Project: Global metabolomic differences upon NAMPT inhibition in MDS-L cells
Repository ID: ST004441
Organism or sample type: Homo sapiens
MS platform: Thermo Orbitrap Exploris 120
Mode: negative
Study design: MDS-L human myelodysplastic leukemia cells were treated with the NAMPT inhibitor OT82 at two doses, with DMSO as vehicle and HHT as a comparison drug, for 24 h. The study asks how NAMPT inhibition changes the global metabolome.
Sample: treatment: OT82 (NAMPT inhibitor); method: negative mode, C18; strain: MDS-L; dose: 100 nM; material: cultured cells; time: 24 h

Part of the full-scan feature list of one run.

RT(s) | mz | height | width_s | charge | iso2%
213 | 92.928 | 1.0e5 | 20 | - | -
213 | 94.925 | 8.6e4 | 7 | - | -
213 | 446.170 | 6.1e4 | 5 | - | -
213 | 306.197 | 4.0e4 | 3 | - | -
213 | 122.976 | 3.8e4 | 4 | - | -
213 | 570.331 | 2.9e4 | 5 | - | -
213 | 257.067 | 2.9e4 | 4 | - | -
213 | 513.365 | 2.8e4 | 4 | - | -
213 | 160.869 | 2.5e4 | 3 | - | -
213 | 113.024 | 2.5e4 | 3 | - | -
214 | 171.832 | 6.2e4 | 1 | - | -
214 | 367.270 | 4.6e4 | 3 | - | -
214 | 677.449 | 3.8e4 | 7 | - | -
214 | 207.106 | 3.0e4 | 2 | - | -
214 | 513.355 | 4.0e4 | 5 | - | -
214 | 210.044 | 3.7e4 | 3 | - | -
214 | 221.800 | 3.3e4 | 2 | - | -
214 | 579.358 | 3.1e4 | 1 | - | -
214 | 166.023 | 3.0e4 | 5 | - | -
214 | 837.486 | 2.9e4 | 2 | - | -
214 | 115.004 | 4.1e4 | 8 | - | -
214 | 116.946 | 3.5e4 | 9 | - | -
214 | 118.970 | 1.3e5 | 20 | - | -
214 | 79.018 | 4.0e4 | 5 | - | -
214 | 137.987 | 3.9e4 | 14 | - | -
214 | 705.571 | 2.8e4 | 2 | - | -
214 | 214.827 | 2.7e4 | 1 | - | -
215 | 487.268 | 3.0e4 | 7 | - | -
215 | 169.087 | 3.2e4 | 1 | - | -
215 | 96.009 | 2.9e4 | 8 | - | -
215 | 273.075 | 2.5e4 | 2 | - | -
215 | 119.947 | 1.1e5 | 5 | - | -
215 | 761.581 | 3.2e4 | 24 | - | -
215 | 199.851 | 3.2e4 | 4 | - | -
216 | 158.912 | 4.5e4 | 8 | - | -
216 | 222.121 | 4.1e4 | 5 | - | -
216 | 126.905 | 3.3e4 | 3 | - | -
216 | 171.030 | 2.9e4 | 9 | - | -
216 | 618.484 | 2.8e4 | 2 | - | -
216 | 116.909 | 2.7e4 | 5 | - | -
216 | 299.044 | 2.6e4 | 2 | - | -
216 | 243.160 | 2.5e4 | 2 | - | -
216 | 160.912 | 4.9e4 | 5 | - | -
216 | 182.989 | 4.3e4 | 6 | - | -
216 | 367.215 | 4.0e4 | 5 | - | -
216 | 163.912 | 3.9e4 | 6 | - | -
216 | 253.217 | 3.4e4 | 6 | - | -
216 | 202.970 | 3.4e4 | 12 | - | -
216 | 187.025 | 2.9e4 | 2 | - | -
216 | 66.018 | 2.8e4 | 2 | - | -
216 | 297.244 | 2.6e4 | 3 | - | -
216 | 116.964 | 3.9e4 | 8 | - | -
216 | 183.066 | 3.3e4 | 2 | - | -
216 | 551.363 | 3.0e4 | 5 | - | -
216 | 339.761 | 2.6e4 | 2 | - | -
216 | 285.207 | 2.6e4 | 5 | - | -
217 | 176.884 | 8.0e4 | 11 | - | -
217 | 590.339 | 3.0e4 | 2 | - | -
217 | 343.171 | 1.9e5 | 25 | - | -
217 | 116.972 | 1.2e5 | 6 | - | -
217 | 241.074 | 2.8e4 | 3 | - | -
217 | 716.524 | 2.7e4 | 4 | - | -
217 | 171.832 | 7.4e4 | 5 | - | -
217 | 159.919 | 5.7e4 | 8 | - | -
217 | 594.220 | 4.3e4 | 3 | - | -
217 | 742.539 | 3.8e4 | 5 | - | -
217 | 407.265 | 3.4e4 | 8 | - | -
217 | 371.138 | 3.2e4 | 2 | - | -
217 | 526.203 | 2.8e4 | 3 | - | -
218 | 138.890 | 5.9e4 | 11 | - | -
218 | 227.129 | 3.8e4 | 2 | - | -
218 | 201.957 | 1.8e5 | 13 | - | -
218 | 155.866 | 9.3e4 | 8 | - | -
218 | 215.129 | 2.9e4 | 4 | - | -
218 | 419.151 | 1.5e5 | 12 | - | -
218 | 258.864 | 9.2e4 | 11 | - | -
218 | 185.045 | 4.6e4 | 4 | - | -
218 | 807.503 | 3.2e4 | 3 | - | -
218 | 259.865 | 3.1e4 | 7 | - | -
218 | 395.293 | 2.9e4 | 5 | - | -
218 | 258.845 | 3.1e4 | 5 | - | -
219 | 257.067 | 3.5e4 | 4 | - | -
219 | 864.569 | 3.1e4 | 4 | - | -
219 | 114.949 | 3.3e5 | 12 | - | -
219 | 132.900 | 3.1e5 | 6 | - | -
219 | 445.372 | 2.9e5 | 3 | 1 | -
219 | 567.536 | 2.6e5 | 2 | 1 | -
219 | 277.051 | 2.2e5 | 8 | - | -
219 | 423.182 | 2.1e5 | 3 | 1 | -
219 | 167.837 | 1.9e5 | 15 | - | -
219 | 169.834 | 1.9e5 | 5 | - | -
219 | 757.657 | 1.8e5 | 3 | 1 | -
219 | 669.298 | 1.8e5 | 6 | 1 | 27
219 | 523.349 | 1.5e5 | 2 | 1 | -
219 | 319.241 | 1.4e5 | 2 | - | -
219 | 589.518 | 1.4e5 | 3 | 1 | -
219 | 343.886 | 1.4e5 | 11 | - | -
219 | 153.869 | 1.2e5 | 10 | - | -
219 | 589.469 | 1.2e5 | 3 | 1 | -
219 | 589.336 | 1.0e5 | 4 | - | -
219 | 421.148 | 8.4e4 | 9 | - | -
219 | 115.921 | 8.4e4 | 4 | - | -
219 | 316.779 | 8.3e4 | 10 | - | -
219 | 329.270 | 7.7e4 | 2 | - | -
219 | 276.054 | 7.5e4 | 3 | - | -
219 | 368.242 | 7.4e4 | 2 | - | -
219 | 160.868 | 7.3e4 | 2 | - | -
219 | 116.964 | 7.0e4 | 3 | - | -
219 | 429.213 | 6.9e4 | 1 | - | -
219 | 351.252 | 6.3e4 | 4 | - | -
219 | 272.971 | 5.9e4 | 8 | - | -
219 | 525.201 | 5.8e4 | 9 | - | -
219 | 270.797 | 5.2e4 | 3 | - | -
219 | 166.023 | 5.1e4 | 5 | - | -
219 | 445.239 | 5.1e4 | 4 | - | -
219 | 288.778 | 5.1e4 | 3 | - | -
219 | 199.851 | 4.4e4 | 6 | - | -
219 | 317.779 | 4.3e4 | 8 | - | -
219 | 162.866 | 4.2e4 | 3 | - | -
219 | 317.161 | 4.0e4 | 4 | - | -
219 | 331.140 | 4.0e4 | 4 | - | -
219 | 501.110 | 4.0e4 | 7 | - | -
219 | 321.238 | 3.7e4 | 4 | - | -
219 | 347.094 | 3.6e4 | 9 | - | -
219 | 97.931 | 3.4e4 | 6 | - | -
219 | 339.761 | 3.3e4 | 5 | - | -
219 | 116.904 | 3.1e4 | 14 | - | -
219 | 345.282 | 3.0e4 | 1 | - | -
219 | 691.537 | 2.8e4 | 2 | - | -
219 | 341.223 | 1.4e5 | 4 | 1 | 52
219 | 345.883 | 1.3e5 | 6 | - | -
219 | 443.242 | 9.5e4 | 4 | - | -
219 | 383.190 | 6.6e4 | 2 | - | -
219 | 759.509 | 4.4e4 | 12 | - | -
219 | 168.981 | 3.5e4 | 8 | - | -
219 | 317.088 | 3.2e4 | 2 | - | -
219 | 342.173 | 3.1e4 | 2 | - | -
219 | 596.347 | 3.1e4 | 4 | - | -
219 | 218.858 | 6.0e4 | 6 | - | -
219 | 731.436 | 3.7e4 | 2 | - | -
219 | 571.325 | 3.4e4 | 4 | - | -
219 | 447.270 | 2.8e4 | 3 | - | -
219 | 314.805 | 2.5e4 | 2 | - | -
220 | 750.544 | 5.4e4 | 4 | - | -
220 | 837.486 | 4.2e4 | 4 | - | -
220 | 215.129 | 3.9e4 | 2 | - | -
220 | 377.290 | 3.2e4 | 3 | - | -
220 | 822.439 | 3.0e4 | 5 | - | -
220 | 202.970 | 2.7e4 | 4 | - | -
220 | 214.859 | 2.9e5 | 12 | - | -
220 | 79.018 | 4.1e4 | 4 | - | -
220 | 122.024 | 3.3e4 | 2 | - | -
220 | 215.859 | 5.1e4 | 7 | - | -
220 | 171.832 | 4.9e4 | 6 | - | -
220 | 211.988 | 3.9e4 | 16 | - | -
221 | 248.582 | 1.0e5 | 1 | - | -
221 | 594.219 | 3.3e4 | 2 | - | -
221 | 278.051 | 3.1e4 | 3 | - | -
221 | 116.894 | 3.4e4 | 3 | - | -
221 | 171.832 | 6.0e4 | 2 | - | -
222 | 119.024 | 2.8e4 | 2 | - | -
222 | 338.761 | 6.5e4 | 6 | - | -
222 | 470.261 | 4.0e4 | 4 | - | -
222 | 513.365 | 2.7e4 | 3 | - | -
222 | 160.938 | 2.9e5 | 14 | - | -
222 | 309.280 | 8.0e4 | 4 | - | -
222 | 116.943 | 7.3e4 | 4 | - | -
222 | 115.004 | 5.0e4 | 7 | - | -
222 | 116.946 | 4.3e4 | 4 | - | -
222 | 177.913 | 3.2e4 | 4 | - | -
222 | 145.039 | 2.9e4 | 2 | - | -
222 | 174.887 | 1.8e5 | 28 | - | -
222 | 218.852 | 1.8e5 | 11 | - | -
222 | 83.050 | 4.3e4 | 3 | - | -
222 | 116.909 | 4.0e4 | 11 | - | -
222 | 116.956 | 3.6e4 | 6 | - | -
222 | 155.035 | 3.0e4 | 4 | - | -
223 | 214.827 | 3.2e4 | 3 | - | -
223 | 97.931 | 2.8e4 | 2 | - | -
223 | 313.165 | 2.7e4 | 5 | - | -
223 | 343.177 | 2.7e4 | 4 | - | -
223 | 112.955 | 1.3e5 | 9 | - | -
223 | 234.820 | 1.1e5 | 8 | - | -
223 | 311.981 | 5.1e4 | 12 | - | -
223 | 66.018 | 4.8e4 | 3 | - | -
223 | 95.025 | 4.1e4 | 3 | - | -
223 | 158.911 | 3.5e4 | 4 | - | -
223 | 160.943 | 1.2e5 | 16 | - | -
223 | 254.852 | 6.7e4 | 4 | - | -
223 | 236.817 | 3.8e4 | 6 | - | -
224 | 187.025 | 3.8e4 | 6 | - | -
224 | 113.989 | 3.5e4 | 3 | - | -
224 | 145.026 | 3.1e4 | 3 | - | -
224 | 198.932 | 1.3e5 | 6 | - | -
224 | 72.993 | 1.3e5 | 9 | - | -
224 | 337.236 | 5.1e4 | 3 | - | -
224 | 611.383 | 4.5e4 | 7 | - | -
224 | 366.222 | 1.5e5 | 3 | - | -
224 | 371.138 | 6.0e4 | 3 | - | -
224 | 249.078 | 5.0e4 | 3 | - | -
